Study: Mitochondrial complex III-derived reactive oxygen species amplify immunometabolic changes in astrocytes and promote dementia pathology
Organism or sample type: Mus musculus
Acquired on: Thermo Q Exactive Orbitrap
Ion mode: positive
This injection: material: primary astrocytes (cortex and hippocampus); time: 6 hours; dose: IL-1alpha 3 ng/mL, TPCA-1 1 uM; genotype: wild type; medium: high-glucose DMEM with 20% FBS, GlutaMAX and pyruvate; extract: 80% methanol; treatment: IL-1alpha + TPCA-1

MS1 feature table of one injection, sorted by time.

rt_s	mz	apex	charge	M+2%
33	118.088	8.4e4	-	-
94	128.953	1.4e5	-	-
100	161.107	3.1e4	-	-
102	569.363	2.2e5	1	-
102	413.265	1.3e5	1	-
102	361.273	9.5e4	-	-
102	862.557	8.2e4	1	-
102	569.384	8.0e4	-	-
102	864.572	5.3e4	-	-
102	207.077	4.2e4	-	-
102	83.063	3.9e4	-	-
102	886.558	3.8e4	-	-
102	389.304	3.4e4	-	-
103	934.638	4.1e5	1	23
103	492.323	3.5e5	1	-
103	576.464	2.5e5	1	-
103	604.496	8.9e4	-	-
103	772.524	6.8e4	-	-
103	637.304	6.2e4	-	-
103	387.289	6.2e4	-	-
103	385.273	5.6e4	-	-
103	459.385	5.6e4	-	-
103	603.428	5.4e4	-	-
103	634.539	4.3e4	-	-
103	688.585	3.4e4	-	-
104	654.331	3.1e5	1	-
104	674.461	3.0e5	1	-
104	534.406	2.8e5	-	-
104	279.159	2.3e5	-	-
104	660.555	2.0e5	1	-
104	90.065	1.9e5	-	-
104	475.296	1.7e5	1	-
104	950.633	1.6e5	1	-
104	746.482	9.9e4	-	-
104	592.458	9.0e4	-	-
104	695.357	8.5e4	-	-
104	684.202	8.1e4	-	-
104	538.518	7.9e4	-	-
104	758.220	6.0e4	-	-
104	89.728	5.4e4	-	-
104	436.342	5.3e4	-	-
104	878.571	5.2e4	-	-
104	87.509	4.4e4	-	-
104	429.240	3.2e4	-	-
105	818.603	2.7e5	1	-
105	662.570	2.4e5	1	-
105	854.567	2.4e5	1	-
105	526.431	1.7e5	-	-
105	773.586	1.6e5	-	-
105	702.538	1.3e5	-	-
105	764.556	1.3e5	1	-
105	818.566	1.1e5	1	-
105	658.509	9.9e4	-	-
105	762.504	9.6e4	-	-
105	886.626	9.5e4	-	-
105	644.493	6.6e4	-	-
105	121.028	6.2e4	-	-
105	658.538	6.0e4	-	-
105	86.726	5.9e4	-	-
105	518.368	5.8e4	-	-
105	550.627	3.2e4	-	-
107	858.598	4.3e5	1	-
107	856.583	3.6e5	1	-
107	449.336	3.4e5	1	-
107	822.597	2.9e5	1	-
107	860.612	2.7e5	1	-
107	790.570	2.2e5	1	-
107	89.840	1.9e5	-	-
107	884.613	1.8e5	1	-
107	862.628	1.3e5	1	-
107	738.505	1.3e5	-	-
107	394.352	1.2e5	-	-
107	399.250	1.0e5	-	-
107	740.555	9.3e4	-	-
107	89.951	9.1e4	-	-
107	800.613	8.1e4	-	-
107	556.441	7.9e4	-	-
107	694.536	7.8e4	-	-
107	92.956	6.6e4	-	-
107	755.573	6.4e4	-	-
107	533.349	6.3e4	-	-
107	87.397	5.7e4	-	-
107	742.569	5.0e4	-	-
107	157.667	4.5e4	-	-
107	81.728	4.4e4	-	-
107	83.392	3.5e4	-	-
107	92.843	3.5e4	-	-
108	746.603	3.8e5	1	-
108	84.619	3.6e5	-	-
108	90.065	3.3e5	-	-
108	820.617	2.7e5	1	-
108	89.953	2.6e5	-	-
108	820.584	2.5e5	1	-
108	744.588	2.5e5	1	-
108	745.555	2.3e5	-	-
108	87.062	2.3e5	-	-
108	438.378	1.9e5	1	-
108	482.404	1.9e5	-	-
108	84.284	1.9e5	-	-
108	86.949	1.8e5	-	-
108	90.177	1.7e5	-	-
108	716.521	1.7e5	1	-
108	89.617	1.6e5	-	-
108	882.599	1.6e5	1	-
108	81.505	1.5e5	-	-
108	84.618	1.4e5	-	-
108	115.123	1.2e5	-	-
108	738.541	1.1e5	-	-
108	728.556	1.0e5	-	-
108	828.549	9.4e4	-	-
108	84.731	8.7e4	-	-
108	87.510	8.7e4	-	-
108	87.061	8.6e4	-	-
108	87.175	8.5e4	-	-
108	496.420	8.4e4	-	-
108	89.729	8.3e4	-	-
108	92.732	8.3e4	-	-
108	81.169	8.2e4	-	-
108	726.504	8.0e4	-	-
108	86.727	7.3e4	-	-
108	85.393	7.1e4	-	-
108	84.283	6.9e4	-	-
108	89.616	6.8e4	-	-
108	702.506	6.0e4	-	-
108	92.508	5.9e4	-	-
108	90.175	5.5e4	-	-
108	87.173	3.6e4	-	-
108	226.180	3.4e4	-	-
108	196.008	3.2e4	-	-
109	772.583	4.3e5	-	-
109	776.555	4.1e5	1	-
109	778.572	4.0e5	1	-
109	812.544	3.8e5	-	-
109	81.393	3.5e5	-	-
109	728.520	2.8e5	1	-
109	718.572	2.5e5	1	-
109	778.535	2.3e5	1	-
109	902.573	2.0e5	1	-
109	570.456	2.0e5	1	-
109	448.362	1.8e5	-	-
109	716.556	1.6e5	1	-
109	87.399	1.5e5	-	-
109	824.612	1.5e5	1	-
109	822.633	1.4e5	1	-
109	352.320	1.3e5	-	-
109	81.392	1.3e5	-	-
109	614.483	1.3e5	1	-
109	464.373	9.7e4	-	-
109	814.553	9.7e4	-	-
109	412.389	9.6e4	-	-
109	866.635	8.5e4	1	-
109	880.582	8.3e4	-	-
109	90.064	8.1e4	-	-
109	692.521	7.7e4	-	-
109	454.373	6.7e4	-	-
109	772.618	5.8e4	-	-
109	140.010	3.8e4	-	-
110	840.572	3.3e5	1	27
110	753.560	3.1e5	1	-
110	84.506	3.1e5	-	-
110	81.617	1.9e5	-	-
110	811.666	1.4e5	1	-
110	678.506	1.1e5	1	-
110	887.562	1.1e5	1	-
110	354.336	9.9e4	-	-
110	816.587	9.0e4	-	-
110	527.434	7.7e4	-	-
110	78.503	7.7e4	-	-
110	81.616	6.7e4	-	-
110	81.503	6.3e4	-	-
110	87.622	5.7e4	-	-
110	85.169	5.3e4	-	-
110	329.153	4.7e4	-	-
110	773.620	4.7e4	-	-
110	192.864	4.4e4	-	-
110	680.450	3.8e4	-	-
110	82.950	3.3e4	-	-
111	744.552	3.9e5	-	-
111	742.535	2.0e5	1	-
111	797.622	1.7e5	-	-
111	468.389	1.2e5	-	-
111	416.290	1.2e5	-	-
111	326.305	9.9e4	-	-
111	336.325	9.6e4	-	-
111	733.611	9.1e4	-	-
111	785.649	8.5e4	-	-
111	749.584	8.3e4	-	-
111	78.173	8.3e4	-	-
111	512.415	7.6e4	-	-
111	600.467	7.2e4	-	-
111	714.505	5.5e4	-	-
111	630.478	5.4e4	-	-
111	808.517	3.5e4	-	-
113	729.589	3.2e5	1	-
113	813.681	3.0e5	1	-
113	813.546	2.0e5	-	-
113	184.073	1.4e5	-	-
113	876.557	1.0e5	-	-
113	720.586	9.6e4	-	-
113	757.619	9.1e4	-	-
113	424.363	8.1e4	-	-
113	380.336	7.7e4	-	-
113	229.227	7.1e4	-	-
113	370.331	6.8e4	-	-
113	81.169	4.9e4	-	-
113	784.512	4.8e4	-	-
113	739.508	4.3e4	-	-
114	838.558	4.2e5	1	-
114	473.264	4.2e5	1	-
114	356.261	2.3e5	1	-
114	627.533	2.0e5	1	-
114	486.345	1.7e5	1	-
114	762.528	1.2e5	-	-
114	486.305	1.2e5	-	-
114	442.337	1.1e5	-	-
114	625.518	8.9e4	-	-
114	371.351	6.8e4	-	-
114	840.619	6.1e4	-	-
114	500.378	5.7e4	-	-
114	255.195	5.2e4	-	-
114	78.285	4.9e4	-	-
115	387.192	2.1e5	1	-
115	358.222	1.6e5	-	-
115	445.245	1.3e5	-	-
115	440.280	1.1e5	-	-
115	566.302	1.1e5	-	-
115	810.524	8.5e4	-	-
115	834.526	8.3e4	-	-
115	868.649	7.5e4	-	-
115	350.326	7.3e4	-	-
115	430.279	7.1e4	-	-
115	259.169	6.8e4	-	-
115	650.438	5.2e4	-	-
115	193.002	4.8e4	-	-
115	336.310	4.3e4	-	-
116	702.564	2.6e5	-	-
116	675.542	2.1e5	1	-
116	323.185	1.8e5	-	-
116	818.636	1.1e5	1	-
116	717.589	1.0e5	-	-
116	558.318	7.9e4	-	-
116	798.537	4.8e4	-	-
116	758.624	4.5e4	-	-
117	689.558	1.7e5	1	-
117	199.180	1.7e5	-	-
117	759.634	9.1e4	-	-
117	404.219	7.5e4	-	-
117	429.248	7.1e4	-	-
117	358.277	7.1e4	-	-
117	269.099	6.9e4	-	-
117	395.242	6.4e4	-	-
117	435.214	5.6e4	-	-
117	219.173	4.4e4	-	-
119	330.245	3.7e5	1	-
119	384.295	2.3e5	1	-
119	309.159	2.1e5	-	-
119	230.175	1.0e5	-	-
119	725.556	9.6e4	-	-
119	228.195	9.4e4	-	-
119	367.268	7.6e4	-	-
119	213.148	7.6e4	-	-
119	195.138	7.3e4	-	-
119	367.212	6.4e4	-	-
119	84.057	6.3e4	-	-
119	228.232	5.8e4	-	-
119	572.334	5.6e4	-	-
119	446.274	5.5e4	-	-
119	413.253	5.4e4	-	-
119	316.230	4.9e4	-	-
119	185.291	4.5e4	-	-
120	326.253	2.0e5	-	-
120	379.248	8.6e4	-	-
120	244.227	4.8e4	-	-
120	258.242	4.7e4	-	-
120	139.050	3.5e4	-	-
120	163.111	3.4e4	-	-
121	288.253	1.9e5	-	-
121	419.239	1.4e5	-	-
121	291.180	1.2e5	-	-
121	172.169	1.0e5	-	-
121	295.226	7.9e4	-	-
121	308.206	6.5e4	-	-
121	538.386	6.1e4	-	-
121	466.175	6.0e4	-	-
121	237.196	5.5e4	-	-
121	199.169	3.9e4	-	-
122	309.226	3.5e5	1	-
122	530.287	1.7e5	-	-
122	207.159	9.8e4	-	-
122	297.084	8.0e4	-	-
122	554.287	7.8e4	-	-
122	536.407	5.3e4	-	-
122	574.385	5.2e4	-	-
122	392.185	4.7e4	-	-
122	211.133	4.3e4	-	-
123	550.386	1.4e5	-	-
123	330.263	1.2e5	-	-
123	454.388	6.1e4	-	-
123	556.303	5.8e4	-	-
124	285.094	7.6e4	-	-
124	313.237	7.2e4	-	-
124	653.414	6.8e4	-	-
124	143.118	6.1e4	-	-
124	548.371	6.1e4	-	-
124	401.261	5.2e4	-	-
124	452.373	4.5e4	-	-
124	123.080	4.3e4	-	-
124	115.075	3.4e4	-	-
126	508.376	3.1e5	1	-
126	608.384	3.1e5	1	-
126	572.370	2.7e5	1	-
126	428.374	2.6e5	1	-
126	506.360	2.2e5	-	-
126	357.235	8.2e4	-	-
126	536.370	7.1e4	-	-
126	218.153	7.0e4	-	-
126	363.219	5.5e4	-	-
126	332.069	5.1e4	-	-
126	508.303	4.4e4	-	-
126	360.362	4.3e4	-	-
126	740.462	4.1e4	-	-
126	185.115	3.2e4	-	-
126	787.665	3.2e4	-	-
127	448.341	3.4e5	1	-
127	570.355	3.4e5	1	-
127	696.436	9.5e4	-	-
127	450.358	8.3e4	-	-
127	147.076	7.4e4	-	-
127	371.290	4.8e4	-	-
127	359.163	4.8e4	-	-
127	551.389	4.6e4	-	-
127	127.112	4.3e4	-	-
127	259.190	4.0e4	-	-
127	402.269	3.5e4	-	-
127	313.163	3.4e4	-	-
128	564.358	4.2e5	1	-
128	652.410	2.2e5	-	-
128	494.360	1.7e5	1	-
128	170.128	1.0e5	-	-
128	446.325	9.3e4	-	-
128	297.242	7.2e4	-	-
128	285.205	5.2e4	-	-
128	102.066	4.0e4	-	-
129	568.339	2.6e5	-	-
129	424.341	1.9e5	-	-
129	481.348	1.4e5	-	-
129	436.354	6.9e4	-	-
129	302.232	6.7e4	-	-
129	272.221	6.5e4	-	-
129	230.211	5.0e4	-	-
129	260.167	4.0e4	-	-
129	368.351	3.1e4	-	-
131	434.339	1.7e5	-	-
131	216.195	1.3e5	-	-
131	507.363	7.6e4	-	-
131	318.300	6.8e4	-	-
131	552.401	4.4e4	-	-
131	131.081	3.9e4	-	-
132	412.341	1.0e5	-	-
132	566.321	9.3e4	1	-
132	414.357	6.6e4	-	-
132	267.195	5.9e4	-	-
132	501.335	5.0e4	-	-
132	315.253	4.7e4	-	-
132	237.169	4.5e4	-	-
132	342.227	4.0e4	-	-
133	508.339	2.3e5	1	-
133	530.323	1.1e5	-	-
133	569.342	9.6e4	-	-
133	467.332	7.5e4	-	-
133	311.185	7.2e4	-	-
133	560.310	4.9e4	-	-
133	532.338	4.7e4	-	-
133	257.222	4.2e4	-	-
133	337.235	4.1e4	-	-
133	204.138	3.9e4	-	-
133	234.148	3.5e4	-	-
133	156.138	3.3e4	-	-
134	510.355	3.5e5	1	-
134	526.292	2.0e5	-	-
134	288.289	1.4e5	-	-
134	396.310	1.3e5	-	-
134	246.152	1.3e5	-	-
134	436.253	5.8e4	-	-
134	435.342	4.4e4	-	-
134	504.344	3.2e4	-	-
135	193.143	2.8e5	-	-
135	496.301	6.1e4	-	-
135	422.326	6.0e4	-	-
135	562.326	5.2e4	-	-
135	753.446	4.8e4	-	-
135	465.316	4.2e4	-	-
135	372.274	3.3e4	-	-
137	274.273	2.7e5	1	-
137	394.294	2.3e5	1	-
137	528.308	1.4e5	-	-
137	218.128	1.3e5	-	-
137	230.247	9.0e4	-	-
137	425.345	5.9e4	-	-
137	462.304	5.5e4	-	-
